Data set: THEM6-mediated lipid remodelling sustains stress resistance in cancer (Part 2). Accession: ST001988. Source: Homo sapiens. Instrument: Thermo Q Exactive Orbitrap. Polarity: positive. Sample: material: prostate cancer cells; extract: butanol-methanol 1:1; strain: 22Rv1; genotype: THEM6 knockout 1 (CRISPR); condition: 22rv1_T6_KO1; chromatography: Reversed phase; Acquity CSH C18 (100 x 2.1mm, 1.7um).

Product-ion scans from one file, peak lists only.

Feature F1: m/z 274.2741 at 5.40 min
91.3742 2
220.3838 1
274.2742 100

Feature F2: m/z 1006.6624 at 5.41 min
104.8940 8
150.1642 9
158.9243 8
219.1750 10
303.6674 10
321.1329 19
377.1954 43
415.1756 53
452.2902 9
469.1862 16
471.2387 29
487.1990 85
490.7484 8
520.6212 9
525.2429 14
527.3001 13
543.2579 19
563.2293 15
599.3194 19
619.2875 12
635.2468 100
653.2553 51
675.3472 15
691.3066 37
709.3187 32
731.4080 28
747.3695 10
803.4286 12

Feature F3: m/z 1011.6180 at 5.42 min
70.6804 2
71.1116 2
175.8199 3
331.7710 3
1011.6157 100

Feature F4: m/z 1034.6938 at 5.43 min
181.9332 67
380.7042 80
439.0158 86
712.1438 100

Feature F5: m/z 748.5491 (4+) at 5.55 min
206.3988 14
234.2316 18
316.4295 17
334.1706 19
589.1323 21
748.5471 100
828.3984 22
860.9884 23
924.4755 22
1192.3708 25
2174.4055 29

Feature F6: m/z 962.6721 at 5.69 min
104.9257 70
162.1974 78
209.7664 73
709.8760 100

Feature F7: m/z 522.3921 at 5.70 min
67.0913 16
82.9275 17
156.9566 18
184.7780 21
315.8427 18
350.3788 100
368.3869 94
504.3818 74
522.3913 34

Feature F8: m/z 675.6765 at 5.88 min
51.9913 6
184.0735 39
193.1578 7
228.0313 8
229.1778 8
321.3149 33
337.2970 6
338.3413 100
354.2603 7
439.9896 9
450.1284 7
453.6761 9

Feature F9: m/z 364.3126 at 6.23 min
183.1183 7
196.1249 37
197.1327 9
209.1324 40
210.1410 12
211.1482 10
224.1564 7
251.1795 51
349.2881 24
364.3128 100

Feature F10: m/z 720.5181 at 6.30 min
53.9261 3
104.1072 12
155.8833 3
184.0735 100
261.7520 3
344.0714 3
468.3078 17
496.3377 6
720.5118 4

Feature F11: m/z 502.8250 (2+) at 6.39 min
83.9607 2
88.1121 11
164.9303 30
217.5695 3
266.8794 18
284.8888 50
306.8707 13
361.2763 3
368.8267 19
386.8376 100
404.8483 69
586.9730 3
786.1138 3

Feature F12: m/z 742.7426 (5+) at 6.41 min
283.6246 5
306.2631 6
347.6464 5
412.9006 7
528.7793 54
546.7883 100
644.7695 13
843.1043 7

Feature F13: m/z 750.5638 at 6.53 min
88.1119 2
184.0734 100
496.3428 2

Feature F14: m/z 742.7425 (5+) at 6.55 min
259.7316 6
293.8256 6
318.9214 6
399.1493 8
470.1636 7
510.7762 8
528.7729 58
546.7888 100
626.7563 14
644.7645 11
1859.8354 10
2335.9390 10
2564.2583 10
2769.1318 12

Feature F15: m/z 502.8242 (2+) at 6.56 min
88.1121 19
93.1498 3
94.6910 3
102.4358 3
138.3943 3
164.9299 24
263.8048 3
266.8784 19
278.7567 5
284.8887 59
306.8715 7
310.1107 4
333.6632 3
360.7325 4
368.8262 23
386.8369 100
404.8470 86

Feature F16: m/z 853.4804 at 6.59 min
61.9121 5
64.9250 6
95.9698 6
247.1652 7
251.1195 7
286.9901 100
343.6618 6
359.1874 6
853.4794 58

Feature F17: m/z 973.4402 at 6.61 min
286.9903 70
361.2101 11
479.4955 9
853.4803 100
973.4294 15

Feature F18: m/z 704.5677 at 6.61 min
184.0733 100
185.0766 5
186.0785 4

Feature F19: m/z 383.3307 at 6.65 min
81.0699 2
95.0856 2
142.9484 12
164.9301 91
177.1277 8
244.8971 7
247.2429 7
262.9081 12
266.8784 45
284.8891 58
365.3222 12
383.3312 100

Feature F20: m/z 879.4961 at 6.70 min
65.9396 5
78.1068 5
97.9821 6
150.9690 6
169.8937 6
214.2274 7
286.9900 100
570.9512 7
748.2319 8
879.5022 59

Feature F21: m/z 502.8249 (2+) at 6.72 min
77.6115 3
78.6794 3
88.1123 41
91.3745 7
159.8825 4
164.9306 19
187.8719 3
266.8792 8
284.8890 58
306.8706 6
307.0676 4
368.8269 32
386.8370 100
404.8478 72
493.9529 4
540.6592 5
632.6494 4
868.7802 4

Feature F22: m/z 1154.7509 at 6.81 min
89.0996 15
128.0035 16
233.1196 19
415.1749 35
579.2207 100
587.1096 18
629.5350 22
635.2816 30
659.5364 19
701.6583 24
745.2874 81
747.4104 26
808.8114 21
951.5388 22
962.7434 22

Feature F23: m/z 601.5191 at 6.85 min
81.0699 16
89.0598 12
95.0855 20
98.9164 10
109.1010 11
111.0261 10
133.0860 18
152.8475 11
168.8232 11
264.0954 11
365.3287 11
404.8454 15
472.8296 12
555.3428 13
575.9651 11
601.5214 100

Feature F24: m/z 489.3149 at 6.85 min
52.0357 2
54.9981 2
60.0425 2
64.0806 2
99.8524 2
208.8910 2
323.7864 2
489.3155 100

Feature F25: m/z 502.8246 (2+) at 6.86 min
78.1985 3
85.1913 4
88.1121 24
88.3312 3
96.8619 3
101.9381 3
114.3076 3
137.2749 4
164.9301 19
182.2357 3
232.4155 3
266.8777 22
284.8893 59
289.6605 3
306.8702 12
309.9714 3
368.8260 19
386.8372 100
404.7980 4
404.8475 79
478.3095 3
758.3218 4

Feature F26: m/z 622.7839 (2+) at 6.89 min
139.2178 6
170.0260 5
314.4958 6
325.0804 7
329.9598 8
386.8359 27
390.7972 6
395.4524 7
404.8474 36
408.8204 46
426.8298 100
470.7747 9
485.4750 7
488.7857 41
506.7948 90
524.8040 39
850.5345 7

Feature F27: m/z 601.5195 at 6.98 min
58.0359 12
64.0351 15
81.0700 22
89.0599 19
121.1007 15
131.0834 13
133.0859 16
223.2576 14
386.8335 15
404.8477 26
601.5206 100

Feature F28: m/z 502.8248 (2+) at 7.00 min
81.6198 2
84.6340 2
85.8667 2
88.1121 15
89.4495 2
91.3669 6
92.9841 3
106.5692 3
112.9044 2
116.1204 2
120.6997 2
128.8083 2
138.5612 2
141.6779 3
164.9299 21
238.3503 2
266.8787 15
284.8888 54
306.8705 14
307.2391 3
368.8260 21
386.8370 100
404.8476 68
414.9488 3
467.7173 2
479.4115 3
538.5729 3
708.0590 3

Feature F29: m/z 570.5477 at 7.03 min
69.0704 8
76.0797 6
89.0600 11
123.8404 8
133.0859 7
164.8721 8
570.5500 100

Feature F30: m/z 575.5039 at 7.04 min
51.9889 12
55.9358 11
80.0867 15
95.0859 32
121.1020 21
158.1681 14
575.5084 100
